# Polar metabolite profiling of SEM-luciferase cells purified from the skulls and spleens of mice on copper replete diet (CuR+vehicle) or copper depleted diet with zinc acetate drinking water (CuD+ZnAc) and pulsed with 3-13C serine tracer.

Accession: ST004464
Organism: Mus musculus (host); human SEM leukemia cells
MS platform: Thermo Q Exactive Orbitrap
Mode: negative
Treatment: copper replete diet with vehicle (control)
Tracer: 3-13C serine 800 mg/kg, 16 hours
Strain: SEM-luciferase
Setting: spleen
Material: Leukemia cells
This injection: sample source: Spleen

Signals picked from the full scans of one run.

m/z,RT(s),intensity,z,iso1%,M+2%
152.972,169,6.5e6,-,-,-
212.965,169,4.8e6,2,23,-
151.964,169,4.5e6,-,-,-
167.989,170,5.5e6,-,-,-
141.955,170,4.8e6,-,-,-
261.959,170,4.0e6,-,-,-
139.989,170,4.0e6,-,-,-
448.920,170,3.8e6,-,-,-
136.004,171,2.3e7,1,7,-
154.963,172,1.1e8,1,7,10
142.963,172,3.9e7,1,6,11
123.009,172,3.1e7,1,7,7
170.958,172,1.7e7,-,-,-
289.954,172,1.3e7,-,-,-
378.989,172,1.2e7,1,15,-
153.993,172,7.8e6,-,-,-
200.956,172,6.5e6,-,-,-
367.972,172,4.2e6,-,-,-
426.938,173,5.2e8,1,17,13
184.961,173,1.8e8,-,-,-
228.951,173,7.9e7,1,6,9
126.968,173,4.6e7,1,5,9
292.965,173,3.5e7,1,14,16
410.961,173,3.3e7,1,17,9
338.958,173,2.5e7,1,13,-
274.985,173,1.8e7,-,-,-
114.968,173,1.8e7,1,6,12
186.957,173,1.5e7,1,10,-
381.971,173,1.1e7,-,-,-
135.987,173,1.0e7,-,-,-
108.975,173,4.9e6,-,-,-
92.014,173,4.9e6,-,-,-
150.986,173,4.7e6,-,-,-
382.948,174,1.9e7,1,18,13
153.007,174,9.0e6,-,-,-
291.957,174,8.6e6,-,-,-
138.968,174,5.4e6,-,-,-
113.960,174,5.0e6,-,-,-
123.009,175,2.7e7,-,-,-
124.994,175,2.0e7,-,-,-
319.970,177,1.6e7,1,15,11
229.959,177,1.5e7,-,-,-
185.965,177,1.0e7,-,-,-
155.976,177,9.6e6,-,-,-
416.948,177,7.1e6,-,-,-
110.991,178,2.0e8,-,-,-
168.984,178,3.9e7,1,6,-
107.991,178,3.0e7,-,-,-
82.996,178,1.6e7,-,-,-
153.992,180,9.1e6,-,-,-
822.914,181,1.3e7,1,46,-
154.985,182,9.2e6,-,-,-
218.104,183,5.6e6,-,-,-
123.986,186,6.0e6,-,-,-
256.974,186,5.8e6,-,-,-
164.018,187,6.8e6,-,-,-
139.023,187,4.0e6,-,-,-
152.989,188,2.0e8,1,5,6
111.995,188,1.2e7,-,-,-
112.987,188,9.6e6,-,-,-
258.091,188,5.5e6,-,-,-
257.870,188,5.4e6,-,-,-
126.986,188,4.4e6,-,-,-
122.991,189,7.7e7,1,8,-
232.974,189,5.3e7,-,-,-
139.990,193,3.8e7,-,-,-
813.927,193,5.0e6,-,-,-
520.964,193,4.1e6,-,-,-
174.984,193,4.1e6,-,-,-
170.995,194,1.7e7,-,-,-
198.002,194,5.5e6,-,-,-
174.002,195,5.5e6,-,-,-
140.982,196,2.6e7,1,13,-
230.990,197,2.9e7,-,-,-
812.924,197,1.1e7,-,-,-
185.969,197,8.0e6,-,-,-
242.982,198,2.5e7,-,-,-
200.018,200,3.5e7,1,15,-
199.010,200,2.4e7,-,-,-
198.990,200,2.0e7,-,-,-
213.992,200,1.7e7,-,-,-
106.996,200,1.5e7,-,-,-
129.020,200,8.6e6,-,-,-
305.971,200,7.7e6,-,-,-
219.982,200,3.9e6,-,-,-
259.978,201,3.5e8,-,-,-
169.992,201,2.4e8,-,-,-
273.977,201,8.7e7,-,-,-
205.987,201,4.5e7,-,-,-
233.982,201,3.8e7,1,17,-
94.996,201,4.1e6,-,-,-
197.982,201,3.9e6,-,-,-
220.974,201,3.8e6,-,-,-
257.982,202,4.1e9,-,-,-
139.990,202,3.9e7,1,9,-
138.020,202,3.4e7,-,-,-
245.982,202,2.4e7,-,-,-
171.988,202,1.3e7,-,-,-
154.997,202,5.1e6,-,-,-
197.983,202,3.8e6,-,-,-
260.988,203,4.7e7,-,-,-
262.984,203,4.1e6,-,-,-
824.912,203,4.0e6,-,-,-
244.974,206,1.5e7,-,-,-
257.956,206,4.3e6,-,-,-
246.985,206,4.0e6,-,-,-
257.996,208,2.8e7,-,-,-
197.987,209,2.3e8,-,-,-
275.980,209,8.8e7,-,-,-
260.981,209,4.9e7,-,-,-
351.980,209,4.5e7,-,-,-
258.000,209,1.2e7,-,-,-
232.986,209,4.3e6,-,-,-
124.987,210,5.1e6,-,-,-
207.983,210,4.9e6,-,-,-
226.009,211,4.8e6,-,-,-
138.986,212,5.9e8,-,-,-
258.985,212,5.5e8,-,-,-
261.982,212,3.3e7,-,-,-
257.993,212,2.0e7,-,-,-
151.981,212,1.1e7,-,-,-
200.014,212,5.0e6,-,-,-
184.023,212,4.1e6,-,-,-
303.975,213,7.0e7,-,-,-
227.005,213,2.5e7,1,14,-
258.093,213,7.1e6,-,-,-
134.007,213,5.3e6,-,-,-
395.176,213,3.9e6,-,-,-
352.972,214,3.1e7,1,20,-
175.010,216,7.8e6,-,-,-
257.960,216,5.7e6,-,-,-
275.973,217,9.6e6,-,-,-
262.984,217,4.4e6,-,-,-
216.979,218,1.7e7,-,-,-
277.996,218,9.0e6,-,-,-
138.986,219,6.0e8,-,-,-
259.985,219,4.5e8,-,-,-
350.976,219,3.2e8,-,-,-
229.987,219,2.3e8,-,-,-
87.885,219,2.3e7,-,-,-
261.975,219,1.0e7,-,-,-
277.976,219,9.5e6,-,-,-
153.993,219,7.8e6,-,-,-
258.004,219,6.4e6,-,-,-
234.970,219,6.4e6,-,-,-
155.993,220,2.7e7,-,-,-
202.987,220,5.5e6,-,-,-
258.090,220,3.9e6,-,-,-
231.983,222,2.2e7,-,-,-
212.984,222,7.5e6,-,-,-
257.871,222,6.7e6,-,-,-
177.979,222,6.2e6,-,-,-
231.990,224,4.0e7,1,15,-
217.987,224,2.4e7,-,-,-
257.960,224,5.7e6,-,-,-
235.978,224,4.3e6,-,-,-
205.974,224,4.1e6,-,-,-
199.983,225,1.2e7,-,-,-
138.986,226,5.6e8,-,-,-
110.991,226,1.4e8,-,-,-
308.991,226,1.1e7,-,-,-
154.997,226,5.3e6,-,-,-
394.756,226,4.1e6,-,-,-
162.002,227,9.3e6,-,-,-
164.072,227,6.1e6,-,-,-
188.984,227,5.1e6,-,-,-
394.924,227,4.2e6,-,-,-
394.993,229,2.0e7,-,-,-
394.988,229,1.7e7,-,-,-
260.969,229,6.1e6,-,-,-
139.986,229,5.1e6,-,-,-
395.178,229,4.4e6,-,-,-
230.982,232,1.4e7,-,-,-
201.992,232,8.9e6,-,-,-
98.743,232,5.8e6,-,-,-
306.986,233,7.3e8,-,-,-
308.982,233,6.6e7,-,-,-
172.023,233,1.3e7,-,-,-
274.980,233,1.3e7,-,-,-
87.885,234,2.8e7,-,-,-
208.974,236,5.0e6,-,-,-
218.990,236,4.3e6,-,-,-
261.996,237,6.5e6,-,-,-
257.869,239,5.6e6,-,-,-
215.995,240,9.1e6,-,-,-
189.992,240,7.5e6,-,-,-
398.957,241,9.0e6,-,-,-
88.105,241,3.9e6,-,-,-
168.046,241,3.8e6,-,-,-
154.997,242,4.7e6,-,-,-
309.985,243,1.1e7,-,-,-
321.986,243,6.5e6,-,-,-
91.717,243,3.8e6,-,-,-
394.932,244,9.8e6,-,-,-
197.977,244,8.3e6,-,-,-
262.989,244,5.8e6,-,-,-
196.979,245,7.4e7,-,-,-
258.094,247,6.0e6,-,-,-
110.991,248,1.3e8,-,-,-
204.979,248,1.3e7,-,-,-
